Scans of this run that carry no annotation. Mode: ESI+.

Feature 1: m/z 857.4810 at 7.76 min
184.0732, 14
195.0369, 13
798.6427, 1
799.6680, 100
857.4836, 26

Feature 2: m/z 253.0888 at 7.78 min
59.0628, 43
88.9372, 2
114.9526, 2
116.9683, 65
134.9795, 6
152.9904, 3
195.0369, 100
253.0915, 9

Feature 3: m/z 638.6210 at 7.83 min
59.0618, 2
69.0728, 2
163.1484, 2
283.2607, 6
283.2696, 4
311.2952, 11
337.2740, 7
338.2784, 24
339.2867, 21
340.2918, 16
341.2959, 14
601.5288, 4
602.5204, 7
603.5272, 100
620.6060, 3
621.3062, 3
621.5326, 16
621.5560, 6

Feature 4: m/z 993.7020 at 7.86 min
184.0729, 13
304.0237, 1
798.6312, 1
799.6644, 100
835.6727, 2
933.6296, 20

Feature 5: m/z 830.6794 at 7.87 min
184.0740, 18
385.2780, 3
446.3433, 1
772.6212, 100
825.6488, 1
830.6773, 59

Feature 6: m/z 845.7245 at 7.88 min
184.0741, 19
769.6566, 1
787.6691, 100
845.7232, 15

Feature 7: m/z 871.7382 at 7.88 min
184.0740, 17
795.6777, 1
813.6851, 100
871.7399, 14

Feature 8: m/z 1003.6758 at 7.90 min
626.5670, 1
626.5945, 3
750.5769, 12
809.6489, 100
835.6499, 1
1003.6812, 16

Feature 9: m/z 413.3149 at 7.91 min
118.9198, 3
148.8922, 4
162.9470, 12
180.9575, 2
184.0735, 7
222.0195, 5
232.9822, 19
250.2550, 2
250.9900, 4
264.2681, 16
293.0081, 23
294.0003, 3
294.2104, 2
311.0166, 9
353.0527, 4
353.0875, 2
404.3077, 23
413.3140, 100

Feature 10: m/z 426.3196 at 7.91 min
67.0583, 1
86.0990, 2
93.0711, 1
118.9211, 1
136.9337, 1
162.9464, 13
180.9599, 2
184.0838, 2
222.0194, 3
222.0314, 2
240.0306, 3
264.2668, 12
318.9915, 1
374.3929, 1
404.3222, 1
417.3131, 14
417.8137, 1
426.3208, 100

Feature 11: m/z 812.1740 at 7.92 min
184.0734, 94
626.5890, 24
627.5954, 7
628.5878, 11
631.6295, 8
652.6166, 9
653.6034, 6
750.5803, 31
751.5887, 18
752.5809, 13
776.5893, 21
777.6000, 21
787.6747, 59
788.6715, 73
793.6723, 18
794.6685, 6
809.6498, 100
810.6547, 79

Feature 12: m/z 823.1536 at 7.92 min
184.0746, 37
185.0782, 4
626.5900, 14
627.5933, 10
652.5992, 7
652.6225, 6
653.5993, 9
750.5732, 18
750.6027, 4
751.5919, 13
776.5669, 5
776.6021, 25
777.5996, 25
809.6523, 96
810.6547, 100
811.6591, 5
813.6910, 4
823.1616, 39

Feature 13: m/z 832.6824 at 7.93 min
184.0740, 15
612.6158, 2
630.6234, 1
649.5119, 2
691.6121, 1
772.6072, 1
773.5190, 3
773.6405, 1
774.6388, 100
803.1230, 1

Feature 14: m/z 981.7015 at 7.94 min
184.0740, 14
787.6693, 100
981.6959, 25

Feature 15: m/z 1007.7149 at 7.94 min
184.0734, 12
813.6860, 100
1007.7125, 23

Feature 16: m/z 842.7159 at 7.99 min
59.0626, 2
184.0739, 16
185.0774, 2
264.2722, 1
604.6005, 4
662.6492, 2
680.6526, 1
766.6599, 7
783.5693, 2
784.5817, 100
784.6915, 1
813.6655, 1
824.6954, 5
835.6639, 2
842.7142, 86

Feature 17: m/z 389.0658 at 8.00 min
116.9682, 26
134.9787, 3
152.9898, 2
195.0366, 100
371.0555, 19
389.0632, 6

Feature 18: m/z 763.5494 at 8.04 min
116.9668, 5
184.0730, 63
185.0763, 14
195.0356, 100
617.5073, 6
617.5358, 5
763.5435, 25

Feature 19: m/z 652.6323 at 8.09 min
59.0631, 13
236.2452, 1
297.2714, 1
311.2987, 1
337.2669, 1
337.2856, 1
353.2748, 1
355.2852, 1
355.3164, 1
379.2849, 2
547.4803, 2
576.5685, 4
576.5865, 1
592.4932, 1
594.5757, 6
617.5540, 4
634.6159, 2
652.6367, 100

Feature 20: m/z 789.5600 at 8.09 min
125.0003, 2
184.0744, 100
185.0774, 11
186.0782, 3
195.0369, 36
771.6679, 2
787.1372, 2
789.5691, 7

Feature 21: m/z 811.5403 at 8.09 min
184.0737, 66
185.0766, 4
217.0181, 43
262.2547, 3
263.2558, 4
613.6103, 5
617.5105, 100
628.5925, 24
631.6206, 18
649.6288, 3
750.5911, 3
751.5835, 4
752.5234, 3
752.5847, 57
787.6715, 11
793.6749, 41
809.6476, 13
811.5299, 30

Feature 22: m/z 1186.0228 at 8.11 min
591.4940, 43
617.5114, 100
1186.0133, 40

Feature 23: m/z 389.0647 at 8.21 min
116.9685, 27
134.9794, 3
152.9891, 2
195.0374, 100
329.0045, 1
371.0563, 19
389.0699, 5

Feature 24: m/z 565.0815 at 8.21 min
116.9704, 2
195.0370, 25
252.9569, 1
268.9520, 4
294.9990, 3
310.9985, 6
329.0055, 11
353.0447, 3
353.0580, 3
371.0558, 100
565.0801, 12

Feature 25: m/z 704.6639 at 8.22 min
59.0622, 10
184.0737, 6
185.0744, 2
264.2651, 1
430.3875, 1
628.6031, 3
669.6078, 2
702.4183, 1
704.6636, 100

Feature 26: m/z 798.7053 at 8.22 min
184.0738, 4
250.2532, 3
252.2676, 2
264.2688, 19
282.2832, 2
411.0486, 1
588.6168, 1
600.6076, 12
602.6246, 2
618.6198, 48
636.6330, 6
780.6741, 100
787.6603, 1

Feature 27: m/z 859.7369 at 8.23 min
184.0736, 20
783.6823, 2
801.6846, 100
859.7391, 17

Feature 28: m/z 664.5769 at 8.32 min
264.2684, 10
289.2516, 4
337.2716, 10
339.2912, 26
341.3058, 11
363.2921, 10
365.3085, 12
367.3201, 14
440.2031, 3
496.2668, 6
552.3297, 5
608.4052, 5
616.6009, 5
628.6057, 11
629.5461, 96
646.6062, 42
647.5526, 37
664.5835, 100

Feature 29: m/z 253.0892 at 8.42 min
59.0626, 47
88.9380, 3
114.9524, 2
116.9682, 66
134.9790, 6
152.9901, 2
195.0363, 100
253.0898, 13

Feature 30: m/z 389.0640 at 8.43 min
116.9678, 25
134.9793, 3
152.9883, 1
195.0364, 100
329.0083, 1
371.0550, 19
389.0661, 7

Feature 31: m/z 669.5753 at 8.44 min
59.0624, 31
73.0774, 9
195.0340, 8
651.6362, 16
651.6522, 4
669.5685, 100

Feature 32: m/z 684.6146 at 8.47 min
70.0642, 4
88.0766, 100
280.2633, 12
282.2823, 7
298.2738, 3
316.2809, 13
341.0108, 5
355.0771, 12
368.3838, 5
422.4018, 15
425.3340, 8
630.5885, 8
630.6310, 8
648.6219, 28
648.6519, 19
666.6339, 89
666.6785, 3

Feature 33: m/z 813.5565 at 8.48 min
124.9993, 2
184.0737, 100
217.0187, 46
264.2706, 5
265.2727, 4
615.6293, 4
619.5288, 69
633.6414, 14
795.6886, 42
811.0681, 2
813.5491, 40

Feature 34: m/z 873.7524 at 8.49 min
184.0737, 19
815.7023, 100
873.7549, 14

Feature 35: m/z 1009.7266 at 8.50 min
184.0728, 13
413.2728, 2
797.6937, 1
815.7001, 100
1009.7264, 29

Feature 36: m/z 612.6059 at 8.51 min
83.0864, 1
264.2694, 42
264.2916, 3
313.2742, 47
339.2896, 56
577.5197, 100
579.5282, 9
594.6310, 6
595.5324, 6
612.6019, 88

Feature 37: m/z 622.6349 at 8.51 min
250.2542, 1
252.2695, 6
264.2698, 56
282.2805, 10
340.3582, 2
574.5922, 4
586.5935, 14
604.6048, 100

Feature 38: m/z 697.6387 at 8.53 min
55.0574, 3
83.0864, 6
100.1136, 100
101.1164, 20
295.2078, 3
296.1966, 4
297.1922, 2
323.2210, 3
323.2362, 3
324.2242, 4
324.2431, 2
325.2373, 5
559.4113, 2
581.5421, 6
582.5483, 18
635.5016, 4
637.4893, 16
637.5118, 14

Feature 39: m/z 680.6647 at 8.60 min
59.0627, 14
379.2865, 1
381.3024, 3
383.3186, 2
407.3165, 1
439.2065, 1
495.2681, 3
551.3298, 3
575.5079, 1
603.5261, 1
604.6044, 4
607.3927, 4
620.5285, 1
621.5354, 1
622.6176, 1
663.4548, 14
678.4684, 1
680.6663, 100

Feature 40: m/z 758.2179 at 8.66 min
147.0663, 1
184.0741, 11
207.0333, 1
221.0848, 3
267.0017, 1
281.0526, 13
295.1060, 1
299.0622, 2
326.9664, 1
341.0201, 7
355.0731, 5
359.0289, 1
415.0388, 5
429.0905, 9
475.0049, 1
503.1097, 12
755.7623, 1
758.2225, 100

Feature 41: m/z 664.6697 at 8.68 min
59.0632, 14
278.2841, 10
279.2870, 14
280.2908, 5
297.3003, 3
496.2640, 4
552.3316, 4
608.3840, 3
608.3992, 6
616.6275, 2
628.6279, 7
629.5363, 12
646.5633, 3
646.6447, 71
647.5091, 2
647.5514, 14
647.6700, 2
664.6712, 100

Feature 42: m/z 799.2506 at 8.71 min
59.0622, 1
184.0734, 3
217.0181, 54
393.0365, 3
411.0473, 100
587.0651, 4
605.0757, 35
781.0931, 1
799.2466, 17

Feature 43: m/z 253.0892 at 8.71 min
59.0633, 47
88.9378, 3
114.9527, 3
116.9684, 75
134.9792, 6
152.9896, 3
195.0374, 100
253.0911, 10

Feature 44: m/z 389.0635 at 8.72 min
116.9685, 27
134.9799, 4
152.9896, 2
195.0362, 100
329.0075, 1
371.0556, 20
389.0648, 7

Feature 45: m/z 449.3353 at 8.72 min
59.0630, 87
116.9683, 3
134.9779, 2
195.0383, 22
196.0429, 9
253.0857, 5
255.0063, 3
255.0890, 3
255.1099, 3
410.3356, 4
428.3459, 20
431.0067, 7
449.3420, 100

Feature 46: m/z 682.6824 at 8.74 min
59.0630, 22
252.2628, 1
264.2676, 3
265.2617, 1
441.2035, 1
553.3348, 1
601.6187, 4
606.6365, 1
609.4119, 7
619.6253, 15
637.6205, 2
637.6415, 3
647.5869, 1
664.6501, 3
665.4398, 4
665.4592, 2
665.4882, 1
682.6827, 100

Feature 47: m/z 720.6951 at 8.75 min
59.0626, 8
161.1344, 1
184.0740, 3
278.2939, 1
308.3004, 1
327.2915, 1
422.3759, 1
579.5359, 15
605.5455, 1
619.5331, 1
621.6384, 1
635.5492, 2
644.6301, 5
644.6456, 2
702.6763, 1
703.4772, 1
718.2390, 1
720.6986, 100

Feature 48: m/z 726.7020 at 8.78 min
59.0625, 10
239.2323, 1
453.3616, 10
542.4756, 5
543.4770, 2
551.5082, 2
579.5345, 2
611.5264, 3
619.5204, 1
650.6591, 4
667.4796, 6
668.6678, 11
708.5524, 1
709.6198, 3
726.7084, 100

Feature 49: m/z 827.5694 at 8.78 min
184.0727, 100
217.0168, 41
600.6147, 5
633.5434, 84
654.6223, 14
730.5973, 8
778.5973, 9
809.6833, 13
809.7308, 11
815.6951, 23
815.7305, 4
815.7621, 6
816.6250, 6
816.6774, 7
816.7218, 12
817.7091, 14
817.7319, 9
827.5624, 45

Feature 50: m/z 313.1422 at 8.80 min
59.0621, 5
65.0425, 2
91.0551, 86
118.0850, 3
121.0266, 5
137.1368, 2
149.0234, 100
151.1484, 1
187.0270, 2
205.0885, 29
216.8926, 1
217.0163, 4
217.1951, 2
234.9762, 6
239.0753, 4
269.0460, 7
295.1837, 4

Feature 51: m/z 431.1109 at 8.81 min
116.9676, 15
134.9784, 4
152.9896, 2
195.0361, 62
237.0834, 100
431.1100, 9

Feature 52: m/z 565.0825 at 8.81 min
116.9686, 2
195.0357, 23
268.9497, 3
295.0026, 1
310.9985, 4
329.0084, 12
353.0440, 3
369.8842, 1
371.0546, 100
565.0839, 10

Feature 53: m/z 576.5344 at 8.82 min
89.0621, 2
107.0497, 10
149.0602, 30
163.1151, 3
167.0701, 22
219.1701, 4
264.2890, 2
382.2207, 2
447.3850, 60
472.8978, 2
479.3941, 4
503.4427, 100
516.2230, 2
559.3586, 4
559.4020, 4
559.4834, 2
559.5093, 9
576.5353, 82

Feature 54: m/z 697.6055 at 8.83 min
59.0622, 19
135.1159, 2
161.1308, 2
179.1792, 1
243.2118, 1
257.2239, 1
293.2079, 3
293.2246, 1
294.2154, 4
311.2197, 4
312.2248, 1
369.3520, 20
370.3559, 30
580.5298, 2
582.5441, 7
680.5410, 2
680.5797, 5
697.6089, 100

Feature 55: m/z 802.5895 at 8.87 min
184.0736, 55
185.0761, 5
247.0596, 1
267.2687, 9
341.3056, 49
359.3172, 72
427.2525, 100
483.3860, 17
661.6442, 1
767.5560, 2
785.5596, 12
802.5929, 17

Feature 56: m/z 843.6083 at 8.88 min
59.0620, 3
184.0738, 38
185.0759, 1
217.0185, 36
218.0213, 9
219.0222, 2
608.5710, 2
647.5544, 4
648.5568, 15
649.5659, 52
723.5414, 9
724.5498, 4
725.5396, 1
783.6285, 2
785.5787, 5
785.6108, 3
825.7229, 2
843.6000, 100

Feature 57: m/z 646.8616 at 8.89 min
341.3037, 2
342.3096, 6
343.3115, 10
344.3164, 8
345.3166, 3
609.5760, 10
610.5748, 4
611.5800, 100
629.5898, 2

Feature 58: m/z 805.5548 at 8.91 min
184.0722, 3
341.3104, 7
342.3100, 6
359.3172, 7
360.3245, 5
361.3208, 4
405.2259, 17
423.2424, 2
428.2502, 3
429.2501, 7
430.2582, 9
479.2632, 3
608.5702, 5
647.5495, 3
647.5723, 4
745.5270, 100
788.5656, 2
805.5527, 50

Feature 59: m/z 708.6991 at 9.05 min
59.0623, 12
264.2693, 1
409.3321, 3
411.3480, 2
435.3460, 2
437.3603, 1
549.4857, 3
575.5042, 2
603.5363, 1
632.6324, 4
648.5604, 2
649.5676, 1
650.6440, 2
673.6029, 1
708.6983, 100

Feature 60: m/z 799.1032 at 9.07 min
217.0184, 54
393.0350, 3
411.0479, 100
587.0674, 4
605.0759, 34
799.1064, 21

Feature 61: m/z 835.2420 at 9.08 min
184.0732, 2
195.0365, 2
221.0871, 2
281.0520, 2
282.0546, 2
283.0446, 2
355.0742, 5
356.0700, 6
357.0680, 7
358.0728, 4
371.0553, 3
416.0472, 2
561.4435, 2
647.5663, 2
652.6024, 5
715.4586, 3
776.5937, 8
835.2391, 100

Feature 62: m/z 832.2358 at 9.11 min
184.0733, 4
221.0843, 4
281.0513, 6
295.1014, 1
299.0594, 1
341.0179, 3
355.0708, 21
415.0357, 2
429.0934, 4
489.0541, 1
503.1055, 3
577.1192, 1
596.5956, 1
649.5191, 2
772.6116, 1
773.5097, 2
815.2094, 1
832.2397, 100

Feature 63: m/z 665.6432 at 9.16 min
252.2696, 1
264.2698, 15
265.2734, 11
278.2857, 8
279.2885, 7
282.2797, 2
283.2838, 2
296.2973, 1
297.2978, 1
617.6461, 3
629.6448, 10
647.6556, 100

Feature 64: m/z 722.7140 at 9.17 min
59.0627, 12
264.2705, 1
369.3523, 2
425.3640, 1
607.5704, 2
646.6497, 4
664.6587, 1
704.6943, 1
705.4973, 1
720.3906, 1
722.7152, 100

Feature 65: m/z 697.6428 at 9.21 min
59.0625, 16
298.2783, 1
339.2932, 2
342.3233, 1
382.3361, 1
580.5339, 2
582.5438, 12
634.6327, 1
634.6700, 1
652.6505, 4
652.6757, 2
661.6732, 2
662.6158, 4
674.6313, 1
679.6793, 6
679.7263, 1
680.4247, 1
697.6385, 100

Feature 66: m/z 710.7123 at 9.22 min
59.0624, 11
369.3518, 1
411.3469, 19
437.3645, 9
439.3794, 7
465.3945, 13
467.4073, 5
493.4291, 12
495.4364, 1
521.4595, 15
549.4890, 11
577.5175, 2
647.6456, 1
647.6766, 1
652.6600, 2
675.6133, 1
693.6082, 1
710.7135, 100

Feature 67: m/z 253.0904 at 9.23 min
59.0624, 41
88.9373, 2
114.9524, 3
116.9683, 65
134.9788, 6
152.9880, 3
195.0358, 100
253.0890, 13

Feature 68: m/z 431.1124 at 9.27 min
116.9679, 15
134.9786, 4
152.9897, 2
195.0357, 67
237.0836, 100
431.1143, 7

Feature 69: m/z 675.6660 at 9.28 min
281.2856, 3
359.3465, 1
360.3526, 39
638.5784, 5
640.6281, 100
641.6949, 5
641.9259, 2
641.9770, 1
642.0714, 5
642.1182, 1
642.2890, 10
642.4847, 5
642.6740, 4
642.8883, 2
658.6396, 6
675.6624, 11

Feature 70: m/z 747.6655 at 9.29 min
59.0626, 62
88.0788, 16
89.0747, 14
184.0739, 32
606.5603, 11
640.6138, 31
640.6558, 23
641.6385, 100
659.6422, 12
681.5890, 12
681.6215, 34
687.6174, 8
687.6444, 10

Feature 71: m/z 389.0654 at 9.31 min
116.9681, 27
134.9787, 4
152.9889, 2
195.0364, 100
329.0088, 1
371.0562, 19
389.0662, 7

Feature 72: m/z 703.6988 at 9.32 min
184.0720, 11
360.3525, 1
640.6245, 1
701.3275, 1
701.4377, 1
703.6928, 100

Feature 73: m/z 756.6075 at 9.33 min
100.1114, 1
184.0732, 1
336.1688, 1
337.2418, 17
338.2572, 1
355.2520, 5
360.3533, 1
397.2902, 2
415.2945, 1
416.3136, 1
551.5278, 1
636.5523, 1
696.5883, 27
696.6269, 2
714.5941, 1
756.6070, 100

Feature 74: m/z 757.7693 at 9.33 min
55.0561, 1
83.0864, 3
83.0959, 1
100.1127, 60
184.0743, 2
337.2431, 13
338.2443, 11
355.2482, 2
356.2459, 2
356.2650, 1
398.2906, 2
675.5925, 100
696.5712, 2
696.5961, 3
697.5891, 43
715.6005, 1
755.2836, 1
755.3224, 3

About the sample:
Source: Homo sapiens
Study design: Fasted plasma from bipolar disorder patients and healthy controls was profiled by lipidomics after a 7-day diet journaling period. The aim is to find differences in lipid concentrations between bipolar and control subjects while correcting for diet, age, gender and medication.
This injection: method: positive mode QTOF; material: fasted plasma; clinical group: healthy control
Project: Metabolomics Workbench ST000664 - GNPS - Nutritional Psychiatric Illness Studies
